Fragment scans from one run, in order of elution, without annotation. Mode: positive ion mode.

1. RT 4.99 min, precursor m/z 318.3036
strong (>30%): 132.1032 133.1070 150.1134 274.2758 318.3039
medium (5-30%): 102.0940 106.0854 107.0884 114.0926 116.1080 121.0314 134.9411 148.0980 151.1189 152.1236 158.9312 162.1412 207.9745 214.9227 230.2435 230.9333 235.0617 237.9355 242.2511 242.9347 246.8651 254.9508 258.9108 260.9181 269.9250 270.9231 275.2771 280.9029 288.9043 292.9165 296.9216

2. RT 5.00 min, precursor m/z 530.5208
strong (>30%): 123.0828 127.0891 127.1093 156.0863 159.1119 270.1931 308.9900 323.2133 346.0584 354.1913 355.1807 360.8593 392.1472 392.8925 393.8793 403.0121 413.7986 428.8472 433.5128 434.8191 439.3084 443.2172 443.8291 444.8527 451.4926 453.9953 454.8056 464.9115 474.8248 480.4791 491.8309 493.8853 495.7979 498.5891 518.9931 528.0479

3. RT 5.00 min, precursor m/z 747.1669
strong (>30%): 115.0895 116.0715 129.0508 136.0779 145.0477 145.0669 182.0775 185.0922 187.0958 189.0883 208.1095 242.1691 244.0962 252.1399 258.1442 283.1320 339.3018 369.6950 404.1875 425.2322 471.2322 499.2648 531.3182 535.7957 563.2111 563.8016 590.3332 613.2784 658.5851 665.5494 676.4008 686.7819
medium (5-30%): 219.1711 261.1239 663.2051 745.4079

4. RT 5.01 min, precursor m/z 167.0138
strong (>30%): 120.0808 142.9866 144.9638 152.0613 153.0775 165.0709
medium (5-30%): 106.9793 152.9520

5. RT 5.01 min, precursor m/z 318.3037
strong (>30%): 106.0888 114.0934 132.1037 150.1140 281.9044 318.3047
medium (5-30%): 107.0884 133.1088 150.1370 159.1219 162.9379 176.0959 201.9175 209.9510 212.2439 212.9244 220.9572 222.9437 228.9325 231.9324 237.8833 238.9373 242.2509 250.9437 260.9278 267.1431 268.8992 269.9151 270.9199 274.1396 274.2784 275.2748 278.9095 282.9145 294.9398 296.9100

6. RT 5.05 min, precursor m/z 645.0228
strong (>30%): 133.0904 136.0768 140.1145 158.0443 172.0810 238.0246 238.1198 278.1578 287.1378 306.8946 326.1718 346.1583 371.2387 376.1979 401.2082 405.1844 499.2381 503.4983 508.8937 527.3849 530.7541 531.5385 537.0310 541.2916 545.7969 548.2639 551.4373 573.2874 578.7900 585.6522 586.8231 606.3538 613.2637 618.3801 640.3523 645.0246

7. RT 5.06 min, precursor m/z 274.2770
strong (>30%): 102.0935 106.0876 134.9444 198.9294 212.2408 234.9473 256.2689 274.2740
medium (5-30%): 98.9771 110.0725 137.0291 140.9175 143.9998 152.9567 153.0234 156.9229 168.9288 170.0170 176.0114 191.9341 193.8911 194.9151 196.9123 199.2258 213.9347 215.8866 216.8790 216.9611 224.9839 230.2518 230.9326 246.0645 251.1171 254.0872 257.2759 269.9119

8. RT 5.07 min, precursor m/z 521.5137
strong (>30%): 433.4838 442.4911 451.4960 480.4791 498.4989 507.5038
medium (5-30%): 136.0733 268.1263 275.1950 312.9170 343.2209 377.9059 395.3856 405.0122 410.2437 424.3298 424.4858 427.8298 432.4154 432.4817 432.8832 435.8572 443.0119 444.0052 449.5073 450.9811 451.5307 451.9960 453.9868 459.9513 460.5149 499.0203 499.5005 504.3471 510.9970 518.2884

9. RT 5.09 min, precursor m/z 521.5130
strong (>30%): 150.0590 160.0446 292.1302 300.8823 345.2518 368.9799 369.2397 395.4875 398.4902 407.3666 413.2667 416.0079 423.2728 424.3257 424.4617 430.3115 432.8418 433.5045 434.8357 437.1711 442.4856 445.7851 449.0180 451.9960 458.8423 458.9574 463.7921 475.8097 488.8078 490.8648 498.4933 498.9847 505.7828 506.8486 519.0135 519.1859

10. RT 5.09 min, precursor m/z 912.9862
strong (>30%): 201.1321 253.1235 366.2052 366.2303 384.1854 415.1640 590.2800 665.3799 681.4567 686.9122 731.3929 737.4280 762.4042 777.3542 786.8974 825.6264 865.4943 868.4525
medium (5-30%): 223.0745 231.0785 256.0387 296.2571 401.1883 477.2825 530.3003 566.3342 568.3235 736.4120 753.8013 778.4037 780.6850 800.1671 804.9481 841.6060 846.6538 868.9677

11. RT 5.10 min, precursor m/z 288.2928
strong (>30%): 97.9916 106.0919 123.9476 156.9603 160.9876 162.9226 162.9404 171.0279 188.9164 196.9151 198.9141 203.0248 206.9168 213.9522 219.9290 219.9526 228.9258 230.9410 239.9289 245.2667 250.8522 250.9468 263.8969 264.9099 288.2906
medium (5-30%): 120.1027 124.0096 134.9427 178.8985 197.9190 215.9304 226.9164 232.8517 244.9172 247.8761 275.9747

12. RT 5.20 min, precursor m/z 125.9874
strong (>30%): 110.9764 116.9351

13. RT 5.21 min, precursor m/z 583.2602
strong (>30%): 583.2585
medium (5-30%): 164.9509 190.0034 199.1837 217.0959 237.1196 252.1321 266.1324 315.1601 323.2419 343.1300 344.1375 358.3195 390.8950 402.1895 413.8512 414.1914 416.1987 429.8575 466.2684 467.8125 482.8071 488.2755 489.4768 493.7969 495.1909 495.2220 505.2234 509.2080 521.2603 525.2527 538.8958 548.2261 555.2104 568.2509 569.1920

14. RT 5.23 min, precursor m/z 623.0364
strong (>30%): 540.0106 623.0347
medium (5-30%): 107.0493 137.0780 152.1359 157.1000 159.0943 172.0784 173.0955 188.1082 201.1208 216.1001 226.9794 229.1253 236.1920 243.1394 255.1224 299.1587 342.2077 371.1620 395.3222 410.2195 415.9705 448.1328 448.8493 508.2564 542.0327 542.7789 544.2729 559.0248 560.2677 577.3593 586.3459 593.3301 604.3560 620.4456

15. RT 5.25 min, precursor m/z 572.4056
strong (>30%): 129.1025 186.1279 465.3568
medium (5-30%): 110.0725 111.0959 130.1070 158.1093 162.0423 177.0868 188.9815 234.1435 240.2373 252.1494 305.1829 306.1872 317.1062 326.8766 337.2045 368.1697 375.1833 386.8997 396.3351 411.8778 441.4676 449.8365 450.8797 451.4926 455.1961 456.3815 464.8342 466.3394 478.8098 483.3769 486.8517 501.3793 536.7358

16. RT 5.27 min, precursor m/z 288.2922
strong (>30%): 106.0864 109.0663 119.0819 124.9889 129.1028 136.0779 154.8952 154.9422 171.1190 173.9265 178.9677 184.0809 185.1003 196.9245 198.9226 200.9233 203.0730 206.9140 208.9429 210.2221 220.9129 224.9203 230.9357 231.9324 235.0525 238.9281 247.1309 247.8980 248.9112 249.9044 252.9401 254.8714 262.9344 268.8731 279.9431 288.2928

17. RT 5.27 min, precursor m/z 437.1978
strong (>30%): 437.1952
medium (5-30%): 104.1047 136.9360 140.1451 166.0878 186.9216 224.0952 261.2365 266.9610 273.8431 274.8881 282.9513 285.8679 287.1345 293.8846 296.1167 318.8949 322.2194 324.9078 343.8443 343.8812 346.3842 348.8480 349.9045 354.8545 356.8743 358.3722 359.3487 368.8918 371.3690 384.8824 387.0719 397.8905 403.8635 412.8477 416.8526

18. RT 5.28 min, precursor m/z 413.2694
strong (>30%): 91.0561 119.0871 120.0895 135.0814 167.0098 168.1769 170.9941 189.0198 234.0041 244.9208 259.8744 275.9020 286.3560 296.8843 308.8781 308.9336 310.9144 312.8818 318.8665 331.4079 333.8775 334.8646 338.9060 341.2402 350.8823 352.8629 353.8842 368.8796 369.8952 370.8796 371.9983 378.4478 388.1651 388.8921 389.8962 406.9168

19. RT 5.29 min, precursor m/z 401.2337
strong (>30%): 143.0818 147.1188 166.0621 169.0944 185.0976 199.1540 231.1420 240.1509 249.1687 251.1455 251.1896 252.1463 263.1345 263.1862 265.1561 273.8793 277.8757 279.1763 280.1839 281.1956 284.9533 285.8679 287.1682 288.0119 295.2142 298.1888 299.2000 303.8585 306.9155 310.9023 319.3891 334.3636 338.8510 339.9216 341.8949 357.8826

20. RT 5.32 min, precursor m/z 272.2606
strong (>30%): 109.0912 114.9230 133.0652 133.9758 143.0842 152.9471 158.9309 158.9713 170.9576 173.9685 174.9042 175.0437 176.9009 176.9411 178.9318 186.9300 193.0136 193.9465 199.9343 201.9118 212.9433 216.8761 218.8972 228.9445 231.9324 232.9336 233.9003 237.2422 238.9204 246.9964 250.9216 255.8827 255.9878 261.9188
medium (5-30%): 230.9306 255.2559

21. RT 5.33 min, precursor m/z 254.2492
strong (>30%): 97.9951 132.9343 134.9104 141.0206 143.0009 149.1340 150.9697 156.9653 158.9259 170.9342 175.0753 177.8990 178.9491 185.0543 185.9026 194.9079 196.9430 198.9169 199.9230 200.9188 201.9399 202.9539 204.9348 209.8875 211.0684 216.9317 221.9346 230.9317 231.9324 234.9453 235.9412 236.9449 237.9294 240.9350 245.9279 248.9991

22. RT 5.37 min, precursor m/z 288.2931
strong (>30%): 270.2815 288.2927
medium (5-30%): 102.0941 104.1087 106.0907 111.0518 113.9649 114.9187 127.9049 133.9643 134.0680 140.9119 158.1093 162.9099 172.9332 176.8970 180.9888 181.0852 182.9324 193.9548 199.8893 206.9054 212.2323 218.9266 226.2484 229.1132 230.9424 231.9415 234.9549 239.9382 242.9781 244.2645 248.9457 250.9468 255.1065 257.8827

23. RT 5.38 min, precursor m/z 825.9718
strong (>30%): 169.0944 638.3847 825.9818
medium (5-30%): 215.1415 229.1313 304.1603 433.7697 437.2043 440.9116 458.3053 485.3160 490.1639 546.2387 561.2574 567.3228 577.2493 599.0009 644.0188 668.7982 671.1729 671.2606 687.7940 692.9866 696.6797 703.3511 713.2131 715.6920 731.3229 734.7337 744.6605 749.8232 761.6736 783.0556 796.3548 815.3710 821.9992

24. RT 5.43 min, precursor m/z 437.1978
strong (>30%): 437.2003
medium (5-30%): 212.9142 230.9756 234.9335 244.1366 252.9274 255.0906 271.0771 276.8747 276.9774 287.1412 300.8064 301.9154 302.8532 311.2295 311.8407 327.2258 327.3914 329.8844 330.9299 331.1399 339.9033 351.1117 353.2592 355.9876 358.0068 361.8883 362.8696 367.6978 369.8519 376.8659 378.8815 389.3344 391.1626 391.8714 400.2879

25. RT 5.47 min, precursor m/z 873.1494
strong (>30%): 101.0710 118.0902 161.0735 187.8479 189.0706 201.1236 203.1013 215.1365 232.1719 249.1261 254.1411 288.1538 295.1757 306.1472 308.1649 317.1807 343.2075 375.1988 462.2602 463.2437 535.8003 571.8635 575.3547 576.3603 577.3258 620.7678 738.4227 740.2139 747.9389 757.1873 790.0771 794.4716 795.2432 801.4568 805.2248 833.4276

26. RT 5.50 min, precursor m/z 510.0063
strong (>30%): 265.1172 286.1035 355.8524 370.8867 371.6836 372.8740 379.8195 388.8970 394.2743 408.8421 409.1882 410.8243 413.0136 424.4856 425.1542 435.3380 438.8288 448.8662 452.0045 455.3745 457.1557 460.8054 471.1582 471.3302 479.7291 489.1613 498.8602
medium (5-30%): 119.0841 254.0745 371.1467 390.8999 422.8839 423.4243 428.8348 432.1382 466.1825

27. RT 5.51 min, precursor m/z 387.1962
strong (>30%): 175.0167
medium (5-30%): 129.0734 147.1216 199.9146 227.0477 231.0808 232.0870 263.8614 264.9358 275.0709 275.1191 276.0772 287.0457 288.8806 292.9131 294.8612 310.8434 310.9276 314.0128 315.9197 316.8795 321.0273 324.1585 326.3911 328.4005 328.9272 329.0897 331.1335 337.9175 340.8579 349.8598 362.1080 364.8588 370.8863 375.8390 378.8660

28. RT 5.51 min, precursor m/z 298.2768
strong (>30%): 97.9877 108.0891 109.0996 121.1036 128.9893 134.9474 136.9383 139.8861 144.9279 145.0213 157.0201 158.9322 165.9980 176.9447 186.9243 187.9051 194.9134 197.0855 200.9317 201.1603 204.9348 212.8968 212.9228 216.9260 228.9144 230.9329 242.0948 243.9065 250.9310 254.9540 256.9088 265.1399 266.9545 270.8936 272.8922 282.9077

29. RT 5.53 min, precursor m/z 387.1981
strong (>30%): 175.0175
medium (5-30%): 124.0872 147.1172 159.0441 159.0943 175.0648 181.0316 183.0671 187.0168 214.9227 227.0484 231.0815 238.8758 247.8980 252.9401 258.8840 268.1752 269.9151 272.9009 275.0710 282.8475 282.8850 300.9099 305.8461 305.9017 313.2128 317.9112 319.8481 320.8669 330.3870 331.1291 337.8553 338.8877 350.8731 357.1037 364.9196

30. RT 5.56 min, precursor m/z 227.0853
strong (>30%): 91.0580 94.9792 98.9732 101.9525 111.0477 113.9628 114.9187 115.9622 115.9952 116.9717 118.9646 122.9878 123.1181 124.9911 125.0690 132.0478 135.0860 143.9974 156.0540 156.9503 163.0776 170.9655 172.9619 175.9507 177.1247 179.9515 184.9685 186.9662 187.0849 188.0225 192.1409 197.9974 200.9497 202.9614 216.9581 220.9632

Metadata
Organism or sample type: Homo sapiens
MS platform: maXis
Preparation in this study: Sputum extracted sequentially with ethyl acetate then methanol, dried and redissolved in methanol. Bruker maXis qTOF, water/acetonitrile gradient with 0.1% formic acid, 840 s run, positive ion data-dependent MS/MS.
Clinical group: cystic fibrosis
Material: sputum
Extract: ethyl acetate then methanol
Method: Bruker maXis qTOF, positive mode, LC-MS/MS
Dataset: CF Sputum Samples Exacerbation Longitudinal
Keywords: cystic fibrosis, sputum
